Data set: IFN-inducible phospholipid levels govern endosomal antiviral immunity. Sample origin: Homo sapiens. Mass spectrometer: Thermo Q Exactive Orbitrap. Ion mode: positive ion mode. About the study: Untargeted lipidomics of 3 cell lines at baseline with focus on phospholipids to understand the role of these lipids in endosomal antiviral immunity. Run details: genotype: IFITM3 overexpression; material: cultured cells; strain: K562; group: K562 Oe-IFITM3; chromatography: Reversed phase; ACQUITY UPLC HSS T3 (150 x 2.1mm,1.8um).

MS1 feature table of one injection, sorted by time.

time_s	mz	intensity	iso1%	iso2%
614	820.621	2.4e4	52	-
614	570.509	1.8e4	-	-
614	222.040	1.8e4	-	-
614	143.118	1.0e4	-	-
616	742.619	6.4e4	53	-
616	759.638	4.1e4	43	-
616	796.620	3.5e4	46	-
616	797.586	3.5e4	-	-
616	796.525	2.5e4	-	-
616	249.248	2.2e4	-	-
616	792.587	1.7e4	-	-
616	183.179	1.4e4	-	-
616	197.194	1.4e4	-	-
616	449.149	1.2e4	-	-
616	204.995	7.7e4	-	-
616	800.556	7.6e4	59	-
616	784.583	7.2e4	41	-
616	750.539	5.1e4	48	-
616	720.553	4.5e4	-	-
616	822.538	2.3e4	-	-
616	869.560	2.2e4	-	-
616	553.423	1.5e4	-	-
616	141.120	1.2e4	-	-
616	198.198	1.1e4	-	-
616	619.549	1.1e4	-	-
616	140.126	1.1e4	-	-
616	141.103	1.0e4	-	-
617	448.979	4.6e4	-	-
617	530.982	3.3e4	-	-
617	758.605	3.1e4	53	-
617	589.495	2.7e4	-	-
617	826.573	1.7e4	-	-
617	425.287	1.3e4	-	-
617	127.129	1.1e4	-	-
618	895.575	6.4e4	49	-
618	846.669	3.9e4	-	-
618	632.561	3.1e4	-	-
618	208.991	2.9e4	-	-
618	822.635	2.1e4	-	-
618	285.242	1.7e4	-	-
618	271.227	1.5e4	-	-
618	516.966	1.4e4	-	-
618	731.577	1.4e4	-	-
618	384.334	1.2e4	-	-
618	288.253	1.0e4	-	-
619	811.667	6.9e4	49	-
619	756.635	6.2e4	47	-
619	563.465	6.0e4	31	-
619	558.509	5.8e4	42	-
619	790.532	5.2e4	47	-
619	785.652	4.7e4	49	-
619	658.562	3.3e4	44	-
619	875.511	1.9e4	-	-
619	804.623	1.6e4	-	-
620	772.584	5.9e4	44	-
620	523.472	5.9e4	38	-
620	816.645	5.7e4	47	-
620	155.101	2.0e4	-	-
620	716.426	1.5e4	-	-
621	734.609	2.6e4	-	-
621	808.667	2.5e4	-	-
621	169.164	2.1e4	-	-
621	511.472	1.6e4	-	-
621	610.184	7.5e4	-	-
621	192.007	1.3e4	-	-
623	754.572	8.4e4	47	-
623	794.583	6.6e4	67	-
623	566.551	6.0e4	-	-
623	716.559	5.2e4	44	-
623	237.041	4.8e4	-	-
623	736.543	4.2e4	-	-
623	610.577	3.5e4	52	-
623	701.409	2.7e4	-	-
623	246.032	1.4e4	-	-
623	503.377	1.0e4	-	-
623	584.525	7.5e4	51	-
623	155.148	6.6e4	-	-
623	589.480	3.6e4	-	-
623	760.620	3.3e4	42	-
623	776.615	3.3e4	45	-
623	242.036	2.9e4	-	-
623	169.164	2.8e4	-	-
623	972.733	2.7e4	-	-
623	611.428	2.1e4	-	-
623	657.461	1.8e4	-	-
623	545.457	1.8e4	-	-
623	612.984	1.5e4	-	-
623	798.598	1.5e4	-	-
623	277.922	1.2e4	-	-
623	313.143	1.1e4	-	-
623	132.084	9.8e3	-	-
624	490.425	7.3e4	-	-
624	549.488	3.6e4	-	-
624	351.002	3.5e4	-	-
624	473.399	3.3e4	-	-
624	647.500	1.9e4	-	-
625	610.540	6.7e4	41	-
626	155.148	5.5e4	-	-
626	799.668	4.1e4	-	-
626	615.496	3.1e4	-	-
